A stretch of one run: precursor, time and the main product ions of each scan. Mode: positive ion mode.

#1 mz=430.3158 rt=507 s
105.0757 <128> / 123.0915 <112> / 123.1269 <128> / 149.1272 <87> / 151.1416 <97> /
173.0280 <114> / 183.1012 <89> / 253.0963 <97> / 258.0249 <97> / 262.0981 <122> /
289.1295 <101> / 290.1695 <103> / 305.1403 <91> / 317.7817 <99> / 318.1663 <999> /
318.8257 <87> / 319.1689 <326> / 371.2112 <144> / 371.3697 <91> / 375.3232 <124> /
427.3374 <223> / 428.3438 <180>

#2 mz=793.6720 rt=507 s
150.0894 <57> / 192.1413 <86> / 220.1662 <155> / 221.1749 <831> / 222.1795 <183> /
236.1601 <197> / 237.1657 <52> / 248.1635 <57> / 249.1699 <87> / 250.1774 <999> /
251.1817 <188> / 264.1903 <63> / 266.1721 <329> / 267.1740 <90> / 362.3051 <199> /
363.3048 <59> / 364.3199 <74> / 406.2940 <139> / 407.2380 <48> / 408.3080 <232> /
409.3142 <70> / 410.3214 <48>

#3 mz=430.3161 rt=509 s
120.0456 <50> / 121.0968 <48> / 134.9810 <44> / 167.0678 <73> / 173.1302 <47> /
187.0599 <47> / 192.0914 <45> / 193.0111 <43> / 196.1289 <74> / 217.0139 <47> /
262.1016 <84> / 313.2071 <93> / 318.1676 <999> / 319.1720 <350> / 320.1673 <88> /
333.2510 <57> / 374.2292 <60> / 375.3348 <55> / 375.8208 <50> / 394.1433 <47> /
427.3375 <197> / 428.3457 <136>

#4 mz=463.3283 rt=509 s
123.0452 <254> / 149.0883 <443> / 191.1038 <664> / 192.1095 <265> / 197.0219 <308> /
209.1147 <270> / 232.1314 <400> / 250.1406 <783> / 276.1868 <281> / 298.1953 <313> /
306.2053 <664> / 322.3111 <265> / 333.1706 <686> / 350.9534 <281> / 351.0541 <275> /
351.1781 <999> / 352.1777 <421> / 352.2115 <265> / 443.3438 <329> / 461.2782 <356> /
461.2943 <642> / 461.3615 <686>

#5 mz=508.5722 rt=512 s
104.1036 <574> / 105.0695 <692> / 123.0386 <505> / 123.1168 <534> / 193.1881 <485> /
202.1218 <692> / 206.1521 <495> / 228.1216 <534> / 231.2043 <505> / 235.1493 <465> /
237.1070 <534> / 248.1282 <683> / 251.1527 <505> / 266.1308 <505> / 280.1306 <514> /
355.2509 <475> / 445.3999 <465> / 449.2812 <534> / 451.3128 <495> / 471.2452 <485> /
506.3063 <999> / 506.3393 <584>

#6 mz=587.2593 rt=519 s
78.0463 <636> / 123.1135 <444> / 133.0960 <505> / 143.0791 <626> / 144.0856 <454> /
255.1775 <565> / 263.1268 <525> / 271.1521 <485> / 277.1375 <454> / 284.2998 <485> /
303.1406 <545> / 320.2309 <454> / 321.2240 <555> / 357.1671 <505> / 358.2731 <555> /
397.2787 <474> / 495.2950 <454> / 513.3975 <474> / 527.2215 <999> / 541.2531 <444> /
585.4002 <918> / 585.4506 <565>

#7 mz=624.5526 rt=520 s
109.1021 <442> / 165.0502 <442> / 181.1648 <459> / 239.0950 <663> / 276.1170 <410> /
280.1634 <450> / 283.1884 <975> / 288.9160 <467> / 289.1494 <426> / 302.1280 <999> /
308.1627 <410> / 313.1643 <442> / 320.1448 <877> / 340.1715 <688> / 369.2320 <606> /
411.2877 <565> / 454.3234 <418> / 456.3049 <467> / 512.0767 <450> / 583.7784 <401> /
621.3839 <639> / 622.3782 <614>

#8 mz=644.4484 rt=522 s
103.0229 <580> / 123.0428 <555> / 144.0975 <604> / 147.0440 <653> / 154.0377 <629> /
206.0889 <703> / 277.1863 <567> / 287.3011 <555> / 288.9160 <567> / 293.1706 <555> /
302.1779 <567> / 320.7613 <592> / 332.2906 <617> / 335.2206 <690> / 341.1781 <999> /
419.2836 <666> / 447.2872 <777> / 509.3824 <617> / 532.2978 <974> / 584.3827 <999> /
642.4554 <617> / 642.5798 <555>

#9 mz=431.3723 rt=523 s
113.0626 <518> / 135.0479 <481> / 148.1055 <691> / 158.9626 <481> / 163.1440 <579> /
179.1499 <518> / 193.1270 <555> / 207.1417 <567> / 210.1750 <604> / 226.9353 <506> /
237.1554 <493> / 290.0980 <469> / 293.1663 <592> / 317.1360 <530> / 347.2193 <802> /
365.2310 <530> / 366.2765 <999> / 371.2887 <469> / 372.2289 <506> / 417.2199 <567> /
429.1593 <481> / 429.2507 <506>

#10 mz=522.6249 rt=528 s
101.0567 <461> / 119.9212 <500> / 135.0434 <432> / 161.0547 <423> / 161.0879 <423> /
179.0694 <990> / 231.0134 <452> / 238.8320 <442> / 248.0895 <509> / 252.1312 <442> /
265.2559 <423> / 277.1831 <461> / 289.1733 <452> / 289.2139 <452> / 337.2412 <432> /
337.2668 <509> / 345.3231 <423> / 359.2307 <481> / 379.3322 <500> / 446.3870 <471> /
475.1804 <490> / 479.2648 <999>

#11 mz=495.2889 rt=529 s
105.0735 <602> / 131.0875 <566> / 133.0661 <518> / 155.0721 <542> / 158.9628 <602> /
164.0953 <590> / 209.0771 <650> / 220.9356 <542> / 224.1048 <566> / 225.1519 <566> /
235.0483 <723> / 235.1551 <542> / 258.9880 <554> / 261.0646 <530> / 265.1810 <506> /
296.3008 <723> / 306.2502 <506> / 309.1516 <530> / 385.2361 <530> / 401.2838 <602> /
478.5402 <855> / 493.2946 <999>

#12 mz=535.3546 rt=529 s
95.0889 <366> / 193.0469 <758> / 199.1311 <416> / 207.0731 <483> / 211.0607 <574> /
220.1683 <458> / 234.1886 <391> / 234.9598 <383> / 293.2253 <383> / 294.2794 <375> /
306.1979 <399> / 329.3779 <366> / 394.2813 <541> / 422.3298 <366> / 423.1925 <891> /
442.8658 <391> / 448.3447 <383> / 475.3124 <416> / 479.2937 <458> / 495.2664 <999> /
496.2571 <658> / 533.3528 <674>

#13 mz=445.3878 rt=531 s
107.0537 <195> / 137.1308 <204> / 165.0708 <218> / 183.0687 <195> / 233.1845 <200> /
252.9252 <200> / 260.2163 <246> / 263.2334 <214> / 293.1367 <204> / 309.1656 <204> /
325.1651 <195> / 325.9264 <195> / 331.1829 <228> / 358.2982 <228> / 360.2878 <218> /
360.3369 <195> / 386.2327 <200> / 387.3287 <195> / 392.1185 <195> / 399.3604 <232> /
442.3578 <195> / 443.3489 <999>

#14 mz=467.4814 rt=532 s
125.1159 <297> / 133.0983 <291> / 149.1344 <303> / 150.9434 <291> / 153.0932 <329> /
161.1334 <303> / 163.1559 <291> / 179.0658 <348> / 182.0764 <297> / 187.0925 <373> /
197.0776 <303> / 221.2358 <291> / 223.0929 <310> / 239.2124 <417> / 251.2503 <335> /
269.1044 <297> / 421.3160 <341> / 427.2731 <310> / 449.4474 <999> / 450.4344 <759> /
465.3084 <455> / 465.5186 <310>

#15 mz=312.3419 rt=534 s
111.0610 <815> / 117.0398 <707> / 121.0989 <630> / 123.1234 <907> / 124.0495 <999> /
135.1221 <630> / 142.1237 <692> / 144.0880 <615> / 159.0507 <553> / 174.9603 <538> /
189.0058 <615> / 207.1075 <615> / 213.9780 <599> / 219.1300 <553> / 232.1796 <692> /
237.1372 <646> / 242.2803 <830> / 244.1427 <676> / 271.0408 <584> / 278.6930 <646> /
310.3040 <569> / 310.3286 <646>

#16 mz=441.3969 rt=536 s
109.0622 <866> / 111.1201 <398> / 123.1151 <578> / 125.1359 <382> / 133.1075 <468> /
135.1174 <780> / 141.0544 <640> / 149.1320 <390> / 153.0528 <671> / 181.0472 <999> /
188.1148 <406> / 203.0856 <382> / 219.2095 <445> / 220.9310 <476> / 221.1115 <429> /
235.1691 <484> / 236.1849 <413> / 259.2027 <406> / 286.2295 <523> / 303.2284 <640> /
313.2095 <406> / 330.1768 <375>

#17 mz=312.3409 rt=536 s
90.9731 <696> / 99.0459 <963> / 105.0613 <767> / 107.0818 <999> / 109.1010 <749> /
111.0820 <660> / 121.1011 <892> / 125.0536 <749> / 133.0685 <606> / 135.0801 <660> /
144.1382 <660> / 161.0980 <713> / 165.0580 <767> / 203.0856 <731> / 203.1508 <892> /
209.0397 <749> / 210.0626 <696> / 226.9864 <767> / 238.1559 <678> / 269.2089 <749> /
270.2844 <642> / 279.2316 <749>

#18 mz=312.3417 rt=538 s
58.9773 <738> / 109.0993 <652> / 111.1198 <579> / 116.1050 <478> / 123.1158 <622> /
137.0516 <536> / 147.0779 <579> / 151.1514 <579> / 153.1326 <521> / 158.0983 <521> /
162.0975 <767> / 165.9696 <550> / 171.1194 <565> / 182.1059 <594> / 183.1173 <550> /
192.1520 <666> / 223.1286 <492> / 251.1399 <521> / 270.2746 <550> / 275.0335 <608> /
310.1463 <492> / 310.3084 <999>

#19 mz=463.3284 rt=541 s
139.0323 <530> / 141.0567 <592> / 147.1142 <567> / 149.1272 <579> / 151.0755 <616> /
157.0539 <518> / 167.0998 <604> / 199.0216 <579> / 220.9251 <530> / 222.1160 <530> /
251.1286 <654> / 270.1830 <567> / 289.2107 <604> / 291.0753 <567> / 292.1528 <666> /
333.2646 <530> / 349.1658 <567> / 351.1777 <999> / 352.1920 <555> / 407.2589 <555> /
461.2559 <912> / 461.3472 <752>

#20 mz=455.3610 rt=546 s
97.0358 <51> / 107.0517 <42> / 109.1015 <103> / 111.0463 <46> / 113.0923 <42> /
125.0589 <135> / 135.0493 <80> / 145.1005 <42> / 153.0537 <999> / 154.0573 <149> /
171.0635 <194> / 172.0671 <45> / 183.0957 <58> / 283.1882 <45> / 315.2569 <49> /
342.2013 <42> / 343.1703 <42> / 344.2257 <45> / 347.2234 <44> / 353.1679 <56> /
412.1983 <49> / 453.2370 <55>

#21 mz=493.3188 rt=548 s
46.9017 <569> / 109.1028 <999> / 137.0959 <670> / 157.9832 <645> / 177.0517 <582> /
191.0720 <658> / 191.1022 <569> / 193.0802 <759> / 207.1011 <594> / 209.0974 <569> /
233.1390 <632> / 235.0993 <747> / 249.1222 <632> / 253.1142 <607> / 342.2492 <582> /
362.2362 <632> / 374.3213 <594> / 410.3658 <658> / 429.3452 <683> / 458.4144 <632> /
491.3488 <911> / 491.4121 <582>

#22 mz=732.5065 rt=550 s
125.0581 <301> / 158.9755 <386> / 191.0692 <250> / 243.9469 <278> / 277.1812 <687> /
306.1758 <255> / 364.1480 <261> / 419.3253 <250> / 433.3675 <392> / 437.4460 <273> /
468.2382 <278> / 477.3151 <999> / 485.4227 <273> / 538.3401 <267> / 575.3841 <261> /
579.3872 <261> / 586.0947 <284> / 672.4564 <255> / 695.9886 <323> / 728.4975 <301> /
729.5778 <255> / 730.4536 <891>

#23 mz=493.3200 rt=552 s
105.0328 <588> / 141.1265 <294> / 153.0932 <281> / 159.1210 <353> / 191.0665 <340> /
195.1378 <294> / 206.1606 <366> / 240.9223 <307> / 291.2724 <327> / 305.1281 <385> /
310.8373 <281> / 316.1411 <307> / 321.2434 <385> / 345.2716 <287> / 361.1907 <999> /
362.1901 <438> / 399.3288 <346> / 417.2495 <464> / 463.8040 <287> / 473.3429 <320> /
477.4656 <346> / 491.3253 <392>

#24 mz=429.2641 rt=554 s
109.1015 <826> / 133.1030 <353> / 164.9814 <428> / 179.1474 <376> / 189.0154 <315> /
199.1115 <368> / 223.0484 <330> / 223.1677 <360> / 240.9989 <977> / 241.0335 <421> /
241.1757 <338> / 259.0170 <353> / 275.1268 <421> / 293.1437 <315> / 317.1063 <999> /
317.1718 <315> / 330.2239 <368> / 335.1170 <443> / 351.2592 <360> / 353.1250 <323> /
371.1434 <338> / 391.2882 <376>

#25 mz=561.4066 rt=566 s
131.0117 <419> / 191.1221 <404> / 193.0988 <366> / 217.1108 <404> / 218.1356 <374> /
226.9711 <625> / 236.1615 <374> / 237.1244 <396> / 249.8028 <374> / 284.3182 <580> /
351.2730 <580> / 420.1749 <389> / 431.4245 <457> / 449.2947 <762> / 451.3454 <404> /
464.4209 <366> / 473.4726 <366> / 485.4318 <450> / 525.3887 <374> / 558.5040 <473> /
559.4836 <999> / 559.5164 <785>

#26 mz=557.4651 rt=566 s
138.0760 <588> / 182.0726 <429> / 191.1196 <504> / 217.0580 <439> / 237.1339 <588> /
239.0737 <411> / 265.1284 <439> / 267.1416 <411> / 284.3201 <999> / 317.2084 <439> /
360.3591 <523> / 415.4026 <569> / 429.3887 <439> / 432.1815 <494> / 449.2732 <579> /
486.3976 <513> / 491.3731 <420> / 498.4094 <457> / 500.4169 <569> / 554.9288 <569> /
555.4500 <718> / 555.4955 <532>

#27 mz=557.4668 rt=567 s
196.0917 <452> / 205.1382 <432> / 217.1429 <422> / 221.0645 <442> / 226.9736 <768> /
237.1328 <941> / 259.3043 <500> / 261.1699 <624> / 284.3215 <884> / 285.3281 <720> /
295.1379 <422> / 302.3142 <452> / 375.3472 <432> / 387.2403 <422> / 471.4582 <442> /
487.4066 <461> / 488.3412 <442> / 498.3994 <452> / 554.4169 <490> / 554.9332 <586> /
555.3973 <595> / 555.4651 <999>

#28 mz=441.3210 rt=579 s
125.0986 <62> / 135.1229 <66> / 149.1379 <73> / 153.0944 <86> / 174.0365 <80> /
181.0886 <56> / 187.1544 <59> / 189.0271 <118> / 191.2034 <63> / 195.1094 <67> /
231.9009 <76> / 242.2977 <67> / 254.0699 <67> / 293.1696 <73> / 314.1960 <60> /
315.1750 <132> / 351.0307 <60> / 355.2761 <82> / 371.0868 <60> / 426.9242 <57> /
438.5215 <999> / 439.5277 <600>

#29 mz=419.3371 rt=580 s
123.0404 <152> / 125.0978 <169> / 127.0398 <155> / 127.1520 <198> / 134.0989 <176> /
135.1196 <152> / 139.0791 <162> / 142.1617 <148> / 149.0265 <999> / 149.9914 <169> /
150.0297 <328> / 164.0881 <169> / 176.1529 <152> / 206.1359 <148> / 238.1546 <148> /
243.1628 <180> / 279.1245 <162> / 321.2540 <173> / 329.1830 <155> / 359.2977 <166> /
361.2129 <272> / 417.3121 <212>

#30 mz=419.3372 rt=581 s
96.0858 <208> / 105.0784 <226> / 121.1043 <199> / 123.0393 <212> / 138.0917 <203> /
149.0275 <999> / 155.0713 <199> / 187.1519 <240> / 205.1269 <194> / 255.1748 <203> /
272.1403 <208> / 277.1508 <203> / 277.2071 <221> / 279.1824 <199> / 307.1542 <208> /
321.1483 <221> / 357.2849 <244> / 378.2267 <199> / 387.3429 <240> / 417.2419 <285> /
417.3041 <389> / 417.3852 <253>

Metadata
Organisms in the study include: Acropora, Porites
MS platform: maXis
Extract: 70% methanol
Transect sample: A
Setting: Vostok island
Method: maXis qTOF positive mode
Material: coral or algae tissue disc
Title: Southern Line Islands Coral Interactions metabolome
Repository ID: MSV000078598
